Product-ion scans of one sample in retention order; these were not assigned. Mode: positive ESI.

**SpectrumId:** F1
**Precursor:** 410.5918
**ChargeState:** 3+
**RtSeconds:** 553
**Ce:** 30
Mass | I(rel)
87.0444 | 39
89.0598 | 100
97.4269 | 18
102.0678 | 23
103.0390 | 60
124.0807 | 14
131.0701 | 13
133.0860 | 91
155.0987 | 12
175.0972 | 11
177.1120 | 34
199.1250 | 17
221.1385 | 21
228.1292 | 9
251.6657 | 10
398.9078 | 12
707.8212 | 8
771.9551 | 8

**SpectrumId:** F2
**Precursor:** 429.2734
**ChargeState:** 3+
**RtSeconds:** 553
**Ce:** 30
Mass | I(rel)
89.0598 | 100
90.0631 | 4
102.0676 | 21
124.0807 | 11
131.0704 | 6
133.0860 | 96
134.0894 | 7
146.0938 | 7
155.0992 | 14
175.0966 | 5
177.1122 | 53
199.1254 | 23
207.6389 | 4
221.1387 | 33
229.6524 | 6
243.1521 | 13
265.1649 | 6
283.1749 | 5

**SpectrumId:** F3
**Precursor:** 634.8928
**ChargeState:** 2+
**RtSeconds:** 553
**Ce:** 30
Mass | I(rel)
89.0598 | 100
102.0675 | 9
117.0910 | 6
124.0807 | 5
131.0703 | 6
133.0859 | 85
155.0992 | 4
175.0970 | 4
177.1122 | 34
199.1253 | 10
207.6389 | 5
221.1387 | 20
229.6520 | 10
243.1517 | 9
251.6652 | 8
265.1647 | 4
283.1759 | 4
960.5921 | 3

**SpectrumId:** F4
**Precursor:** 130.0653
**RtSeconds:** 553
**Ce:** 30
Mass | I(rel)
58.2465 | 14
63.5239 | 17
66.7904 | 18
67.8511 | 100
67.8550 | 41
71.2107 | 16
83.3943 | 15
97.4226 | 63
120.4705 | 17

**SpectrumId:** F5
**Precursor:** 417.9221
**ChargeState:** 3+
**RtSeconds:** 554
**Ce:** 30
Mass | I(rel)
87.0441 | 15
89.0597 | 100
90.0630 | 4
102.0675 | 32
111.0727 | 4
124.0806 | 17
131.0702 | 4
133.0858 | 87
134.0890 | 5
146.0937 | 11
155.0991 | 18
164.1046 | 7
168.1069 | 4
177.1121 | 46
199.1253 | 15
221.1384 | 18
283.1757 | 6
294.1362 | 52

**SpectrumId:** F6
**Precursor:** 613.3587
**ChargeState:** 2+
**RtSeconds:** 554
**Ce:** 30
Mass | I(rel)
87.0441 | 44
89.0597 | 100
102.0675 | 6
103.0389 | 62
117.0908 | 5
131.0701 | 11
133.0858 | 72
147.0650 | 10
175.0966 | 6
177.1121 | 28
191.0910 | 6
199.1255 | 7
221.1384 | 13
243.1520 | 5
586.3603 | 7
595.8421 | 10
604.8484 | 8
613.3582 | 22

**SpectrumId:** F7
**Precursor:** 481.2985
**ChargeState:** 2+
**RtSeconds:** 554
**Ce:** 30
Mass | I(rel)
73.0290 | 9
80.0547 | 7
87.0441 | 13
89.0597 | 73
102.0674 | 7
117.0546 | 100
117.0906 | 5
118.0580 | 5
133.0858 | 43
161.0810 | 10
177.1120 | 16
221.1384 | 8
221.6363 | 7
243.6506 | 7
265.6609 | 4
472.7852 | 15
473.2875 | 9
481.3002 | 4

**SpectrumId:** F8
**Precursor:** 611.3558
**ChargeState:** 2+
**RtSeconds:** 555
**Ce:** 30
Mass | I(rel)
87.0442 | 48
89.0598 | 100
102.0676 | 14
103.0390 | 68
117.0910 | 8
124.0809 | 7
129.0544 | 5
131.0703 | 10
133.0859 | 87
155.0991 | 10
175.0967 | 7
177.1123 | 40
191.0912 | 5
199.1257 | 18
221.1386 | 22
235.1185 | 7
243.1517 | 9
265.1647 | 5

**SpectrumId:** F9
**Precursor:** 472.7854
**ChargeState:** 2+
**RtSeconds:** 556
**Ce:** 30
Mass | I(rel)
73.0289 | 7
73.0653 | 4
80.0547 | 4
87.0442 | 15
89.0598 | 62
102.0676 | 4
117.0546 | 100
117.0910 | 3
118.0583 | 4
131.0704 | 2
133.0859 | 34
161.0809 | 9
177.1124 | 14
199.1253 | 4
221.1386 | 8
221.6368 | 5
243.1518 | 4
243.6492 | 3

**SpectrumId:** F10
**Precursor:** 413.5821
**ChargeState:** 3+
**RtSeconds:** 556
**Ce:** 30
Mass | I(rel)
87.0442 | 44
89.0598 | 100
102.0676 | 19
103.0390 | 37
109.0576 | 6
117.0909 | 17
124.0807 | 15
131.0702 | 12
133.0859 | 80
146.0940 | 6
155.0990 | 10
175.1331 | 6
177.1122 | 36
199.1250 | 16
221.1385 | 20
228.1282 | 6
250.1414 | 6
397.2812 | 17

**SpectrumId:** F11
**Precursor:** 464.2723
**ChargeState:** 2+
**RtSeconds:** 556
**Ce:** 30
Mass | I(rel)
73.0289 | 24
73.0653 | 6
80.0548 | 15
87.0442 | 23
89.0598 | 77
102.0676 | 10
117.0546 | 100
118.0582 | 5
124.0809 | 8
131.0705 | 3
133.0859 | 46
146.0939 | 4
155.0990 | 10
161.0807 | 8
164.1047 | 3
177.1120 | 23
199.1251 | 11
221.1387 | 13

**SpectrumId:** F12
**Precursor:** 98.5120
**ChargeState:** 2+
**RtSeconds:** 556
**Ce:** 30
Mass | I(rel)
53.0392 | 12
55.0549 | 16
56.9430 | 8
57.9355 | 16
69.5613 | 17
70.0658 | 12
71.0496 | 10
72.9376 | 24
76.5876 | 6
79.0546 | 34
81.0702 | 100
87.0042 | 34
90.9476 | 16
96.0093 | 10
98.5119 | 11
113.9638 | 18
131.9739 | 15
185.7479 | 7

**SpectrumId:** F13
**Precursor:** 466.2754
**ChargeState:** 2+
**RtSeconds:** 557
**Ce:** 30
Mass | I(rel)
67.7589 | 17
73.0288 | 12
80.0549 | 6
87.0441 | 49
89.0598 | 69
97.4278 | 5
102.0676 | 6
103.0389 | 30
103.0753 | 4
117.0546 | 100
118.0580 | 4
131.0704 | 6
133.0859 | 40
161.0809 | 5
175.0594 | 8
177.1122 | 15
221.1389 | 8
457.7611 | 10

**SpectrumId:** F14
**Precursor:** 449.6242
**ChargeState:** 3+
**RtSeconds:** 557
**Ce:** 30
Mass | I(rel)
102.0676 | 24
117.0545 | 7
124.0807 | 15
131.0701 | 6
133.0859 | 100
146.0938 | 5
155.0992 | 12
177.1122 | 45
199.1254 | 18
207.6387 | 6
221.1387 | 31
229.6517 | 6
243.1518 | 16
251.6649 | 7
265.1644 | 7
438.2734 | 13
438.6076 | 9
591.3655 | 5

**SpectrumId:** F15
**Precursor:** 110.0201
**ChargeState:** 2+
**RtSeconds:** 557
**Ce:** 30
Mass | I(rel)
50.5938 | 18
55.9482 | 23
64.7558 | 19
72.3487 | 21
97.4239 | 100
164.4747 | 20

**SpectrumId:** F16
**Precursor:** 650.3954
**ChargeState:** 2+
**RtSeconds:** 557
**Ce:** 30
Mass | I(rel)
102.0676 | 10
103.0390 | 92
131.0703 | 17
133.0859 | 100
147.0653 | 20
175.0965 | 9
177.1122 | 35
191.0915 | 13
207.6391 | 8
221.1387 | 16
229.6520 | 15
243.1519 | 8
251.6650 | 11
273.6785 | 8
632.8777 | 44
633.3788 | 21
641.8826 | 17
650.3962 | 76

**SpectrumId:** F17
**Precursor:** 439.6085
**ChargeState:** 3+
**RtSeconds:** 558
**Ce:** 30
Mass | I(rel)
102.0675 | 21
103.0389 | 62
109.0572 | 16
124.0806 | 11
129.0545 | 16
131.0702 | 23
133.0858 | 100
147.0651 | 18
153.0832 | 12
175.0966 | 16
177.1121 | 45
191.0914 | 11
197.1095 | 8
199.1254 | 15
221.1386 | 23
243.1512 | 10
422.2536 | 27
422.5878 | 21

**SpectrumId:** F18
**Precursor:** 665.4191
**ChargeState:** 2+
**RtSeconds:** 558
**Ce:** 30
Mass | I(rel)
102.0675 | 13
117.0908 | 7
124.0807 | 6
131.0701 | 8
133.0858 | 100
155.0990 | 5
177.1121 | 37
199.1251 | 5
207.6389 | 5
221.1384 | 15
229.6515 | 9
243.1516 | 8
251.6646 | 9
273.6774 | 7
648.3942 | 6
656.9056 | 38
657.4077 | 15
665.4186 | 37

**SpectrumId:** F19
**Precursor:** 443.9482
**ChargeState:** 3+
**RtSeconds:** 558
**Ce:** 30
Mass | I(rel)
102.0676 | 25
124.0807 | 14
131.0703 | 7
133.0860 | 100
134.0893 | 6
146.0937 | 6
155.0992 | 15
177.1122 | 52
199.1255 | 25
207.6389 | 5
221.1386 | 32
221.6403 | 6
229.6522 | 7
243.1520 | 15
251.6642 | 6
265.1650 | 8
283.1749 | 7
547.3356 | 5

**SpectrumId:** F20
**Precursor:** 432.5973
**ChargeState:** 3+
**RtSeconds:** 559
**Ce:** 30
Mass | I(rel)
90.0629 | 5
102.0675 | 32
117.0910 | 4
124.0807 | 22
131.0702 | 6
133.0859 | 100
134.0890 | 5
146.0937 | 10
155.0991 | 18
164.1044 | 7
168.1073 | 5
177.1122 | 50
177.6141 | 4
199.1253 | 20
221.1386 | 15
239.1485 | 4
283.1751 | 6
309.1479 | 5

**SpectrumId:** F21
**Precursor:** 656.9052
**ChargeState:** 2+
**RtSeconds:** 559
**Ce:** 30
Mass | I(rel)
102.0676 | 12
117.0910 | 7
124.0807 | 6
131.0701 | 7
133.0859 | 100
155.0990 | 6
175.0967 | 6
177.1122 | 40
199.1253 | 11
207.6390 | 9
221.1385 | 23
229.6519 | 11
243.1515 | 10
251.6647 | 10
265.1646 | 6
283.1746 | 4
656.9066 | 4
1048.6461 | 5

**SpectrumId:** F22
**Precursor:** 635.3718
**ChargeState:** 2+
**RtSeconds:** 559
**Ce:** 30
Mass | I(rel)
89.0598 | 100
102.0676 | 9
103.0390 | 63
117.0912 | 6
131.0703 | 14
133.0859 | 78
134.0894 | 6
147.0655 | 10
175.0966 | 5
177.1122 | 28
191.0914 | 8
199.1250 | 6
221.1385 | 16
229.6520 | 6
617.8531 | 11
618.3566 | 7
626.8587 | 7
635.3745 | 26

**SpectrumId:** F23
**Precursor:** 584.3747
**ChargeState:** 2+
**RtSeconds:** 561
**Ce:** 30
Mass | I(rel)
87.0442 | 26
89.0598 | 100
97.4244 | 15
102.0675 | 12
124.0804 | 9
131.0707 | 8
133.0858 | 73
155.0984 | 10
177.1113 | 23
199.1238 | 7
207.6385 | 8
221.1378 | 13
229.6518 | 9
243.1525 | 13
251.6651 | 13
273.6763 | 6
575.8575 | 11
576.3612 | 11

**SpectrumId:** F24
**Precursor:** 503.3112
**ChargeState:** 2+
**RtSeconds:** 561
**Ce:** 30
Mass | I(rel)
73.0288 | 9
80.0546 | 6
87.0440 | 19
89.0597 | 100
102.0675 | 8
117.0545 | 94
117.0908 | 5
133.0858 | 65
161.0807 | 9
177.1120 | 23
221.1384 | 10
221.6368 | 7
243.6492 | 5
251.6632 | 5
273.6777 | 5
494.7986 | 16
495.3007 | 7
503.3089 | 9

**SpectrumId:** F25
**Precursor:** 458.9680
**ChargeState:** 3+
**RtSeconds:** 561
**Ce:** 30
Mass | I(rel)
102.0675 | 15
117.0545 | 8
124.0806 | 8
131.0699 | 8
133.0858 | 100
134.0889 | 6
155.0989 | 6
175.0961 | 6
177.1119 | 39
199.1250 | 12
221.1384 | 23
229.6513 | 7
243.1521 | 14
251.6647 | 8
283.1753 | 7
656.9055 | 8
657.4044 | 6
665.4194 | 13

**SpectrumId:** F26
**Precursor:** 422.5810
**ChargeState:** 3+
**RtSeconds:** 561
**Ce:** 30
Mass | I(rel)
89.0598 | 100
97.4238 | 7
102.0675 | 24
103.0390 | 37
103.0752 | 5
109.0573 | 6
124.0809 | 21
129.0546 | 7
131.0702 | 11
133.0859 | 95
146.0941 | 10
155.0986 | 15
175.0960 | 6
177.1122 | 45
184.1016 | 5
199.1255 | 13
221.1384 | 16
283.1743 | 6

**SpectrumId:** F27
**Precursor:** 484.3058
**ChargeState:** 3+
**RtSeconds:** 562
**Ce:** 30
Mass | I(rel)
102.0676 | 14
113.0599 | 12
124.0810 | 9
131.0704 | 29
133.0858 | 100
155.0997 | 9
175.0969 | 8
177.1120 | 36
199.1249 | 13
221.1378 | 19
228.6438 | 12
229.6497 | 9
250.6577 | 11
251.6638 | 14
265.1625 | 8
272.6703 | 10
283.1751 | 8
472.6284 | 7

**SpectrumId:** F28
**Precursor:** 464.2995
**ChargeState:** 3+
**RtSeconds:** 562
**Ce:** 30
Mass | I(rel)
102.0676 | 23
124.0806 | 13
131.0703 | 6
133.0859 | 100
146.0940 | 7
155.0991 | 15
160.0759 | 9
177.1122 | 48
181.0973 | 7
199.1254 | 23
221.1387 | 27
221.6400 | 6
229.6518 | 9
243.1516 | 15
265.1649 | 8
452.9483 | 14
453.2830 | 9
591.3634 | 6

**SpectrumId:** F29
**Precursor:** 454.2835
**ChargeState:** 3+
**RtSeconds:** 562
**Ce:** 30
Mass | I(rel)
102.0676 | 18
103.0390 | 55
109.0572 | 13
124.0807 | 8
129.0546 | 9
131.0703 | 20
133.0859 | 100
134.0891 | 8
147.0652 | 12
175.0964 | 14
177.1123 | 46
191.0913 | 9
199.1255 | 13
221.1386 | 29
229.6520 | 9
243.1518 | 8
436.9298 | 20
437.2619 | 16

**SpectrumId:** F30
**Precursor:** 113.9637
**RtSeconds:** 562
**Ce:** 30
Mass | I(rel)
51.1021 | 32
51.1225 | 35
53.6930 | 35
67.2201 | 28
97.3361 | 31
97.4209 | 55
97.4278 | 100
104.0662 | 34
105.2324 | 39
112.0376 | 30

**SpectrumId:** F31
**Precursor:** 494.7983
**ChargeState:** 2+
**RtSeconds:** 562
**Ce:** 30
Mass | I(rel)
73.0289 | 7
73.0653 | 3
80.0546 | 4
87.0442 | 11
89.0598 | 62
102.0677 | 3
117.0546 | 100
118.0581 | 5
131.0702 | 2
133.0859 | 38
134.0894 | 2
161.0810 | 9
177.1123 | 12
199.1256 | 5
221.1386 | 8
221.6374 | 4
243.1521 | 2
243.6494 | 4

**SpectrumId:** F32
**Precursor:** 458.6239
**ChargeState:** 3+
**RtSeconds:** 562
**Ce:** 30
Mass | I(rel)
97.4238 | 5
102.0676 | 19
117.0912 | 5
124.0808 | 12
131.0704 | 5
133.0859 | 100
146.0938 | 6
155.0992 | 12
164.1044 | 5
177.1123 | 48
199.1254 | 21
221.1386 | 27
221.6411 | 6
229.6518 | 7
243.1517 | 13
251.6647 | 5
265.1642 | 7
283.1765 | 5

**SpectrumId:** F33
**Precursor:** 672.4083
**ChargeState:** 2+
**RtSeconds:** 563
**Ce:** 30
Mass | I(rel)
103.0390 | 91
117.0912 | 8
131.0704 | 17
133.0859 | 100
147.0653 | 23
175.0969 | 10
177.1121 | 35
191.0914 | 14
207.6386 | 9
221.1386 | 16
229.6517 | 15
251.6646 | 14
273.6779 | 11
654.8909 | 38
655.3920 | 20
663.8949 | 17
664.4001 | 10
672.4095 | 87

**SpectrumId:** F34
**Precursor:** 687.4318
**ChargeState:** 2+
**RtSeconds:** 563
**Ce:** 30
Mass | I(rel)
102.0676 | 12
117.0908 | 6
124.0805 | 6
131.0705 | 7
133.0859 | 100
155.0990 | 6
177.1121 | 38
199.1253 | 6
207.6389 | 7
221.1386 | 18
229.6518 | 12
243.1516 | 8
251.6648 | 10
273.6779 | 7
678.9196 | 38
679.4203 | 19
679.9227 | 6
687.4328 | 53

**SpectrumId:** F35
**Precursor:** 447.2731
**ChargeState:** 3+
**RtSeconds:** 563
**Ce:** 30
Mass | I(rel)
102.0676 | 29
103.0390 | 3
124.0806 | 19
131.0704 | 7
133.0859 | 100
134.0892 | 5
146.0939 | 11
155.0990 | 20
164.1044 | 7
168.1073 | 4
175.0968 | 5
177.1122 | 47
177.6137 | 4
199.1253 | 15
221.1386 | 18
265.1648 | 4
283.1752 | 7
327.2006 | 3

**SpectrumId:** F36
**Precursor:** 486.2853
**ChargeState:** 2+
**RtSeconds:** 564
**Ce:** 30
Mass | I(rel)
67.7729 | 12
73.0289 | 25
73.0653 | 6
80.0548 | 13
87.0442 | 27
89.0598 | 83
102.0675 | 15
117.0546 | 100
118.0580 | 5
124.0807 | 9
131.0702 | 4
133.0859 | 54
155.0993 | 10
161.0807 | 8
177.1120 | 29
199.1254 | 14
221.1387 | 12
243.1510 | 5

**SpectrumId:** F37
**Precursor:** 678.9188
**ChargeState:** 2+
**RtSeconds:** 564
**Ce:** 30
Mass | I(rel)
102.0675 | 9
117.0910 | 8
124.0806 | 7
131.0702 | 7
133.0859 | 100
134.0891 | 5
175.0969 | 4
177.1121 | 40
199.1253 | 10
207.6387 | 7
221.1386 | 22
229.6518 | 13
243.1518 | 10
251.6644 | 8
265.1653 | 6
273.6773 | 6
283.1757 | 4
353.2184 | 4

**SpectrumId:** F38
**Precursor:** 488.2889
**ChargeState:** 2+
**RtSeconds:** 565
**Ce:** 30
Mass | I(rel)
73.0290 | 8
73.0653 | 6
87.0441 | 61
89.0598 | 63
97.4257 | 8
103.0389 | 35
117.0545 | 100
131.0704 | 9
133.0858 | 38
161.0811 | 9
177.1123 | 15
221.1382 | 6
221.6376 | 6
237.0757 | 6
243.6488 | 5
479.7762 | 10
480.2766 | 5
488.2864 | 8

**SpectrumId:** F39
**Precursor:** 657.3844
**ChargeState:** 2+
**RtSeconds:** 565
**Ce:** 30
Mass | I(rel)
102.0675 | 12
103.0389 | 96
117.0910 | 8
131.0702 | 17
133.0858 | 100
147.0655 | 15
175.0964 | 10
177.1122 | 33
191.0913 | 10
221.1385 | 17
229.6510 | 7
243.1513 | 7
258.6549 | 7
639.3029 | 10
639.8657 | 18
640.3729 | 9
648.8720 | 11
657.3923 | 44

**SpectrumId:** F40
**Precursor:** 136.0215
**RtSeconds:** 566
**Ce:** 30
Mass | I(rel)
87.0287 | 20
106.9628 | 21
134.0386 | 21
136.0215 | 100

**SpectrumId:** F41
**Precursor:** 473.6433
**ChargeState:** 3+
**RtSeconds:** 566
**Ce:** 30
Mass | I(rel)
102.0675 | 14
103.0391 | 6
124.0809 | 12
131.0703 | 8
133.0858 | 100
134.0891 | 7
155.0989 | 10
177.1122 | 47
199.1252 | 15
221.1385 | 26
229.6528 | 9
243.1515 | 7
251.6653 | 9
265.1638 | 6
678.9208 | 9
679.4166 | 9
687.4298 | 11
687.9295 | 10

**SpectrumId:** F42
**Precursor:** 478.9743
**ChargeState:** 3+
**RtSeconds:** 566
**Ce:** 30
Mass | I(rel)
102.0675 | 20
117.0546 | 6
117.0911 | 6
124.0807 | 13
131.0700 | 7
133.0858 | 100
134.0889 | 6
155.0989 | 11
177.1121 | 57
199.1252 | 23
207.6390 | 7
221.1386 | 30
229.6516 | 11
243.1515 | 16
251.6638 | 6
265.1645 | 9
467.6239 | 14
467.9579 | 13

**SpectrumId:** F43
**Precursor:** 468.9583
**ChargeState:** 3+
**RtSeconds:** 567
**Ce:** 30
Mass | I(rel)
102.0676 | 20
103.0389 | 56
109.0571 | 9
124.0805 | 11
129.0549 | 10
131.0703 | 20
133.0859 | 100
147.0653 | 14
175.0964 | 13
177.1121 | 46
191.0915 | 11
199.1257 | 16
221.1387 | 24
344.1697 | 23
451.6059 | 17
451.9398 | 14
452.2733 | 9
457.2763 | 9

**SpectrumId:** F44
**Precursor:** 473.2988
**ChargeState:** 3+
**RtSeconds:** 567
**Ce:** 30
Mass | I(rel)
102.0675 | 19
117.0911 | 5
124.0806 | 15
131.0703 | 8
133.0858 | 100
134.0891 | 5
146.0937 | 6
155.0989 | 13
177.1121 | 54
199.1251 | 19
207.6388 | 5
221.1385 | 31
221.6399 | 5
229.6515 | 9
243.1519 | 12
251.6649 | 6
265.1645 | 7
283.1747 | 5

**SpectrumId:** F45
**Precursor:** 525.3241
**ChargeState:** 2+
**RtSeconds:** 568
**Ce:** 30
Mass | I(rel)
73.0288 | 10
80.0548 | 7
87.0441 | 17
89.0597 | 77
102.0676 | 7
117.0545 | 100
117.0909 | 5
133.0858 | 49
161.0807 | 10
177.1122 | 18
221.1384 | 7
221.6363 | 5
229.6521 | 5
243.6494 | 7
251.6646 | 6
516.8132 | 15
517.3140 | 8
525.3280 | 9

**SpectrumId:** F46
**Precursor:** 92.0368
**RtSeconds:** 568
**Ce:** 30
Mass | I(rel)
52.0188 | 62
67.9880 | 68
67.9921 | 100
75.8955 | 22
89.0021 | 33

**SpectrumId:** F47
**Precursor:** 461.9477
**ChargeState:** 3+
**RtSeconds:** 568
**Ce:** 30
Mass | I(rel)
102.0675 | 31
102.5691 | 4
117.0909 | 4
124.0806 | 20
131.0703 | 6
133.0858 | 100
134.0893 | 5
146.0936 | 12
155.0989 | 22
164.1042 | 8
168.1069 | 6
177.1121 | 53
177.6136 | 4
199.1252 | 20
221.1385 | 20
239.1483 | 4
243.1507 | 4
283.1750 | 7

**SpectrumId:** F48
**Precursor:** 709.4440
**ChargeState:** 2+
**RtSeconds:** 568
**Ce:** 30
Mass | I(rel)
102.0675 | 11
117.0911 | 7
124.0807 | 8
131.0703 | 8
133.0859 | 100
177.1122 | 38
199.1254 | 7
207.6381 | 6
221.1385 | 17
229.6519 | 11
243.1517 | 6
251.6646 | 11
265.1646 | 6
273.6778 | 11
700.9326 | 34
701.4326 | 25
701.9382 | 6
709.4455 | 52

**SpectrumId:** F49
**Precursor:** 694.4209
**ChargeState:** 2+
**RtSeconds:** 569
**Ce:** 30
Mass | I(rel)
102.0676 | 10
103.0389 | 78
117.0911 | 10
124.0805 | 8
131.0701 | 16
133.0859 | 92
147.0652 | 17
177.1122 | 37
191.0915 | 13
221.1387 | 15
229.6519 | 11
251.6646 | 13
273.6779 | 9
676.9028 | 37
677.4048 | 24
685.9102 | 15
686.4076 | 9
694.4225 | 100

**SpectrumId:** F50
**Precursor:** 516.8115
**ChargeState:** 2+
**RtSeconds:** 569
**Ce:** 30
Mass | I(rel)
73.0288 | 8
73.0653 | 3
80.0547 | 4
87.0442 | 18
89.0598 | 65
102.0677 | 3
117.0546 | 100
117.0909 | 4
118.0579 | 4
131.0703 | 3
133.0859 | 39
161.0810 | 9
177.1121 | 16
199.1252 | 5
221.1386 | 10
221.6372 | 5
243.1521 | 4
243.6492 | 4

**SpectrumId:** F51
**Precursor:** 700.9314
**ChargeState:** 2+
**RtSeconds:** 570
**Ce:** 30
Mass | I(rel)
102.0676 | 9
117.0909 | 8
124.0806 | 6
131.0704 | 8
133.0859 | 100
134.0893 | 5
155.0990 | 5
175.0966 | 5
177.1122 | 41
199.1255 | 10
207.6388 | 9
221.1387 | 23
229.6519 | 12
243.1518 | 11
251.6649 | 9
265.1646 | 5
273.6780 | 7
283.1757 | 6

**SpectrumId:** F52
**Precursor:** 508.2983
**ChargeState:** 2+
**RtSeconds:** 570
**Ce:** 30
Mass | I(rel)
73.0289 | 26
73.0652 | 4
80.0548 | 14
87.0442 | 23
89.0598 | 78
102.0676 | 11
117.0546 | 100
117.0911 | 4
118.0580 | 5
124.0806 | 8
131.0702 | 4
133.0859 | 54
146.0939 | 5
155.0990 | 9
161.0810 | 7
177.1123 | 28
199.1252 | 13
221.1387 | 13

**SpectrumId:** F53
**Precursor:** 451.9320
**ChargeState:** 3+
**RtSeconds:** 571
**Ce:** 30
Mass | I(rel)
102.0675 | 29
103.0389 | 45
109.0573 | 10
124.0807 | 18
129.0546 | 9
131.0703 | 15
133.0859 | 100
134.0885 | 7
146.0937 | 9
155.0990 | 16
164.1049 | 6
168.1068 | 7
175.0963 | 8
177.1121 | 51
199.1255 | 18
221.1385 | 23
243.1517 | 5
283.1758 | 5

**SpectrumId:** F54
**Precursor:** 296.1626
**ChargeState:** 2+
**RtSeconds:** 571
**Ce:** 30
Mass | I(rel)
59.0496 | 9
87.0443 | 8
96.0805 | 5
97.4237 | 21
110.0600 | 10
124.0757 | 100
125.0837 | 70
146.0477 | 4
224.6159 | 5
261.1249 | 4
296.1624 | 28
299.0620 | 7
311.6330 | 5
342.3284 | 4
343.1650 | 72
344.1713 | 42
345.1764 | 6
468.2471 | 11

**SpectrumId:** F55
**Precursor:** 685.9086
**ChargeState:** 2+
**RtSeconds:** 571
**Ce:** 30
Mass | I(rel)
102.0675 | 8
103.0389 | 82
109.0569 | 6
117.0912 | 9
131.0704 | 13
133.0858 | 100
147.0654 | 7
175.0965 | 5
177.1122 | 37
191.0911 | 7
199.1250 | 8
207.6387 | 6
221.1387 | 17
229.6516 | 9
235.1169 | 7
243.1515 | 9
273.6776 | 5
640.2375 | 6

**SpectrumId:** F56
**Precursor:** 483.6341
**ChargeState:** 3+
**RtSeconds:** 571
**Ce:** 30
Mass | I(rel)
102.0675 | 20
103.0389 | 53
109.0573 | 8
124.0810 | 11
129.0546 | 9
131.0699 | 17
133.0858 | 100
147.0650 | 14
155.0988 | 10
175.0963 | 12
177.1122 | 46
191.0915 | 9
199.1252 | 17
221.1387 | 24
243.1518 | 10
455.2910 | 9
466.2800 | 17
466.6148 | 16

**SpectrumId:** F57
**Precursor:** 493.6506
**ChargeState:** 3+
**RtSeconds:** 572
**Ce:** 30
Mass | I(rel)
102.0675 | 25
124.0806 | 13
131.0703 | 6
133.0859 | 100
146.0940 | 7
155.0991 | 13
177.1122 | 49
199.1254 | 22
221.1386 | 33
221.6402 | 6
229.6519 | 11
243.1517 | 15
251.6652 | 8
265.1648 | 9
273.6776 | 6
283.1755 | 6
482.2996 | 15
482.6332 | 11

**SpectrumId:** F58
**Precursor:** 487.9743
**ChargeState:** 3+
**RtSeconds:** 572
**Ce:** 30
Mass | I(rel)
102.0675 | 19
117.0910 | 5
124.0806 | 12
131.0700 | 5
133.0859 | 100
134.0892 | 6
146.0938 | 5
155.0990 | 11
177.1122 | 54
199.1252 | 21
207.6386 | 5
221.1386 | 33
229.6517 | 9
243.1514 | 17
251.6649 | 8
265.1646 | 7
273.6780 | 5
283.1754 | 6

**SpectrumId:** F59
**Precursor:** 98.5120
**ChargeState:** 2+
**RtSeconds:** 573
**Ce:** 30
Mass | I(rel)
55.0549 | 15
57.9355 | 20
67.9570 | 16
67.9609 | 48
70.0657 | 10
71.0498 | 17
72.9377 | 25
79.0548 | 32
81.0701 | 100
87.0040 | 37
88.0045 | 9
88.0651 | 8
97.0093 | 16
98.5121 | 10
113.9638 | 19
115.9640 | 10
131.9741 | 16
193.4679 | 8

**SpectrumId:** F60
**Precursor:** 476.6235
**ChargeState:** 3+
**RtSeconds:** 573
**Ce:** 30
Mass | I(rel)
102.0676 | 26
102.5692 | 5
111.0728 | 4
117.0912 | 4
124.0808 | 18
131.0703 | 6
133.0859 | 100
134.0894 | 5
146.0939 | 10
155.0992 | 20
164.1043 | 9
168.1072 | 4
175.0970 | 4
177.1122 | 54
199.1254 | 19
221.1385 | 22
243.1518 | 5
283.1751 | 6

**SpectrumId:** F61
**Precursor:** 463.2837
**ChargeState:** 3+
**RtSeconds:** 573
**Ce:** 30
Mass | I(rel)
102.0675 | 20
103.0390 | 65
103.0752 | 6
124.0807 | 14
131.0704 | 12
133.0859 | 100
134.0894 | 6
146.0936 | 7
147.0651 | 8
155.0991 | 10
175.0966 | 6
177.1122 | 48
199.1254 | 18
221.1387 | 25
229.6519 | 6
235.1183 | 6
243.1521 | 12
265.1653 | 6

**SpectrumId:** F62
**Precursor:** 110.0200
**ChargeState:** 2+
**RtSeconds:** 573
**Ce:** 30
Mass | I(rel)
50.9327 | 13
50.9505 | 13
51.4880 | 14
62.2912 | 12
68.0226 | 100
76.4587 | 12
97.4264 | 44
97.6541 | 14
98.2751 | 13
130.4331 | 14
141.8887 | 13
146.4764 | 13
190.2644 | 14
216.8777 | 16

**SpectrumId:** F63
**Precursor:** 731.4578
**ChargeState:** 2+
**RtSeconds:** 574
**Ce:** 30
Mass | I(rel)
102.0675 | 12
117.0909 | 8
124.0806 | 7
131.0704 | 8
133.0858 | 100
177.1121 | 35
199.1249 | 5
207.6387 | 7
221.1382 | 17
229.6515 | 11
251.6645 | 12
265.1639 | 6
273.6779 | 9
295.6912 | 5
722.9451 | 36
723.4454 | 20
723.9475 | 6
731.4586 | 66

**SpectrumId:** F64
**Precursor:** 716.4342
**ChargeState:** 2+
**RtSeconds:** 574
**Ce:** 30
Mass | I(rel)
102.0676 | 10
103.0389 | 72
117.0910 | 10
131.0702 | 16
133.0859 | 92
147.0651 | 16
175.0967 | 9
177.1121 | 35
191.0914 | 10
221.1388 | 17
229.6516 | 14
235.1179 | 7
251.6650 | 10
698.9152 | 25
699.4185 | 15
707.9235 | 27
708.4217 | 11
716.4354 | 100

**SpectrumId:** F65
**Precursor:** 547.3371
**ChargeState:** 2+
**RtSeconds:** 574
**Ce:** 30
Mass | I(rel)
80.0547 | 6
87.0441 | 16
89.0597 | 83
102.0676 | 5
117.0546 | 100
117.0908 | 5
118.0581 | 4
133.0858 | 50
161.0808 | 10
177.1121 | 17
221.1384 | 8
221.6370 | 7
229.6517 | 5
243.6491 | 5
251.6646 | 5
538.8251 | 15
539.3273 | 6
547.3369 | 13

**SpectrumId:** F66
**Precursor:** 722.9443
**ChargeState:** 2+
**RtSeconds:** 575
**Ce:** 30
Mass | I(rel)
102.0675 | 10
117.0910 | 9
124.0806 | 6
131.0704 | 7
133.0859 | 100
155.0991 | 5
175.0963 | 5
177.1121 | 43
199.1253 | 10
207.6385 | 7
221.1385 | 25
229.6521 | 12
243.1516 | 8
251.6648 | 9
265.1642 | 6
273.6778 | 5
283.1759 | 5
1136.6958 | 5

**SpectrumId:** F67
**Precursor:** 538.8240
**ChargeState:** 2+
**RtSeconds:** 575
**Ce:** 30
Mass | I(rel)
80.0547 | 5
87.0442 | 11
89.0598 | 56
102.0676 | 4
117.0546 | 100
117.0911 | 3
118.0580 | 3
131.0704 | 3
133.0859 | 37
161.0809 | 9
177.1122 | 14
199.1254 | 5
221.1387 | 9
221.6378 | 5
229.6512 | 3
243.1506 | 3
243.6491 | 4
249.1332 | 3

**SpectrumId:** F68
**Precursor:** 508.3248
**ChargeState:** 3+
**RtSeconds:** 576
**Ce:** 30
Mass | I(rel)
124.0807 | 14
131.0702 | 8
133.0860 | 100
134.0893 | 6
146.0939 | 7
155.0991 | 12
177.1123 | 50
199.1252 | 17
207.6388 | 7
221.1387 | 30
229.6521 | 9
243.1517 | 19
251.6651 | 12
265.1646 | 10
273.6783 | 6
496.9753 | 15
497.3101 | 9
502.6518 | 9

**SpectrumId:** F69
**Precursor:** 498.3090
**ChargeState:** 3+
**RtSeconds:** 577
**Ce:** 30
Mass | I(rel)
103.0390 | 53
124.0808 | 12
129.0546 | 10
131.0703 | 16
133.0858 | 100
134.0890 | 9
147.0651 | 15
155.0990 | 10
175.0965 | 12
177.1122 | 46
191.0915 | 10
199.1254 | 14
221.1385 | 27
229.6516 | 12
243.1513 | 11
480.9565 | 17
481.2903 | 20
486.6316 | 14

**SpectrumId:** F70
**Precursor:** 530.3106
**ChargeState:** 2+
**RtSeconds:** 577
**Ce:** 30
Mass | I(rel)
80.0547 | 13
87.0441 | 27
89.0598 | 73
97.4252 | 5
102.0676 | 8
117.0546 | 100
117.0910 | 5
118.0579 | 4
124.0806 | 9
131.0703 | 5
133.0858 | 50
146.0933 | 4
155.0989 | 8
161.0810 | 10
177.1121 | 23
199.1254 | 10
221.1385 | 11
243.1519 | 4

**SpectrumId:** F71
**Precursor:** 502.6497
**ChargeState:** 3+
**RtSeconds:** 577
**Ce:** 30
Mass | I(rel)
117.0910 | 6
124.0807 | 10
131.0700 | 6
133.0858 | 100
134.0895 | 5
146.0936 | 5
155.0991 | 12
175.0962 | 5
177.1121 | 51
199.1254 | 21
207.6385 | 7
221.1385 | 33
221.6407 | 5
229.6518 | 9
243.1514 | 16
251.6644 | 9
265.1642 | 8
283.1750 | 6

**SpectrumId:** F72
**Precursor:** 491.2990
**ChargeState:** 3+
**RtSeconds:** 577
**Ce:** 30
Mass | I(rel)
102.0675 | 28
117.0910 | 5
124.0807 | 17
131.0701 | 6
133.0859 | 100
134.0893 | 6
146.0936 | 13
155.0990 | 21
164.1043 | 6
168.1067 | 6
175.0966 | 5
177.1121 | 59
199.1253 | 23
221.1386 | 24
221.6406 | 5
243.1512 | 6
265.1643 | 5
283.1754 | 6

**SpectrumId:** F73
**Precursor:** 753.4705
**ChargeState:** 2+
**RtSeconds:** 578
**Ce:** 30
Mass | I(rel)
117.0910 | 7
124.0806 | 7
131.0701 | 8
133.0860 | 100
155.0989 | 6
175.0961 | 6
177.1122 | 36
199.1248 | 7
207.6385 | 5
221.1387 | 17
229.6520 | 12
243.1516 | 5
251.6642 | 10
273.6783 | 8
744.9587 | 37
745.4609 | 22
745.9598 | 9
753.4721 | 69

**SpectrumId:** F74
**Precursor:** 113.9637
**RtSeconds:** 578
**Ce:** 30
Mass | I(rel)
68.0175 | 100
97.4236 | 59
103.2889 | 18

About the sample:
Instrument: Thermo Scientific Q Exactive Plus
